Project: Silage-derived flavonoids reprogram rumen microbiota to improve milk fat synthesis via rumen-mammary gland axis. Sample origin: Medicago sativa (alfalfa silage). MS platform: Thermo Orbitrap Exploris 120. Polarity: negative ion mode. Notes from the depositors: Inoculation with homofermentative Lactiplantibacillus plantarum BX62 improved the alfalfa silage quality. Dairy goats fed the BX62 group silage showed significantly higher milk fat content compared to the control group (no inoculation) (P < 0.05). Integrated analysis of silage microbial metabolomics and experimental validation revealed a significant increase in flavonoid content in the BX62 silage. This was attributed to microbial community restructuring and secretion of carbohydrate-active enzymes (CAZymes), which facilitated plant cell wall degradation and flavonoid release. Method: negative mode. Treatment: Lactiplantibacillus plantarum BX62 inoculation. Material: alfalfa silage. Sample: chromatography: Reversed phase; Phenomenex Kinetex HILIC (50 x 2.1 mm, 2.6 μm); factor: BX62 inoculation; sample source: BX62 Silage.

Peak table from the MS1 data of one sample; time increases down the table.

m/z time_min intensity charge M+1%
322.1134 0.62 1.1e6 - -
165.0547 0.62 1.1e6 - -
342.1656 0.62 1.1e6 - -
280.1180 0.62 1.1e6 - -
257.1132 0.62 1.0e6 - -
345.1649 0.62 1.0e6 - -
227.0316 0.62 1.0e6 - -
215.1389 0.62 9.9e5 - -
165.0677 0.62 9.5e5 - -
288.1551 0.62 9.4e5 - -
235.0713 0.63 4.5e6 - -
277.0816 0.63 4.3e6 - -
356.1446 0.63 4.1e6 1 15
284.1239 0.63 2.6e6 - -
320.1338 0.63 2.5e6 - -
353.0860 0.63 2.2e6 - -
316.1499 0.63 2.2e6 - -
351.1306 0.63 2.2e6 - -
230.0117 0.63 2.0e6 - -
433.1808 0.63 1.6e6 - -
187.0603 0.63 1.5e6 - -
115.0396 0.63 1.4e6 - -
219.0500 0.63 1.3e6 - -
284.1603 0.63 1.3e6 - -
244.0815 0.63 1.2e6 - -
379.1592 0.63 1.1e6 - -
333.1187 0.63 1.1e6 - -
296.1126 0.64 5.9e6 1 17
156.0658 0.64 5.6e6 - -
395.0272 0.64 4.8e6 1 17
206.0849 0.64 4.4e6 1 11
727.1912 0.64 4.1e6 1 33
89.0203 0.64 3.4e6 - -
519.1810 0.64 2.5e6 1 20
266.1022 0.64 1.6e6 - -
142.9978 0.64 1.4e6 - -
265.1182 0.64 1.3e6 - -
369.1026 0.64 1.2e6 - -
221.0921 0.64 1.0e6 - -
143.0343 0.64 9.8e5 - -
436.1738 0.64 1.6e6 - -
144.0660 0.64 1.5e6 - -
354.1177 0.65 2.4e6 1 19
197.0100 0.65 1.2e6 - -
143.0707 0.66 2.9e6 - -
198.0763 0.66 2.2e6 - -
276.0837 0.66 1.1e6 - -
176.0378 0.66 5.1e6 - -
190.0538 0.66 1.2e6 - -
409.1340 0.67 1.2e6 - -
189.0395 0.67 1.1e6 - -
158.0815 0.68 5.3e6 1 10
278.1055 0.68 3.7e6 - -
183.1130 0.68 1.3e6 - -
353.0975 0.69 3.9e6 1 17
343.0688 0.69 1.9e6 1 11
96.9691 0.69 1.7e6 - -
313.0554 0.69 1.4e6 - -
322.0950 0.69 1.3e6 - -
285.0606 0.69 1.2e6 - -
190.0021 0.69 1.1e6 - -
221.1020 0.70 2.5e6 1 11
341.0860 0.70 1.6e6 1 16
434.1289 0.70 1.0e6 - -
89.0208 0.71 2.5e6 - -
386.9986 0.71 1.3e6 - -
330.1657 0.71 1.1e6 - -
302.1344 0.72 3.5e6 1 11
259.0745 0.72 1.6e6 1 23
310.0923 0.72 1.0e6 1 18
259.1177 0.72 9.6e5 - -
202.9769 0.72 9.7e5 - -
175.0967 0.74 1.0e6 - -
149.0272 0.74 2.4e6 - -
291.0975 0.75 8.1e6 1 15
201.0371 0.76 1.9e6 - -
287.0660 0.77 3.5e6 1 16
220.0641 0.77 1.8e6 - -
279.0835 0.77 1.5e6 - -
261.0063 0.77 1.5e6 - -
237.0794 0.77 1.1e6 - -
324.1915 0.77 5.6e6 1 16
359.0606 0.77 1.6e6 1 15
188.0919 0.80 6.9e6 1 10
222.0761 0.80 3.3e6 1 18
175.0603 0.80 2.4e6 - -
253.0343 0.80 1.7e6 1 12
167.0341 0.80 9.8e5 - -
305.1593 0.80 1.0e6 - -
158.0815 0.82 6.1e6 1 8
184.0606 0.82 2.8e6 - -
229.0702 0.82 1.3e6 - -
353.0860 0.83 3.4e6 - -
379.1122 0.83 2.8e6 1 20
163.0392 0.83 1.2e6 - -
307.0557 0.84 1.1e6 1 15
248.0586 0.85 3.3e6 1 10
252.0866 0.85 1.4e6 - -
152.0108 0.85 6.9e6 1 9
355.0654 0.85 3.5e6 1 18
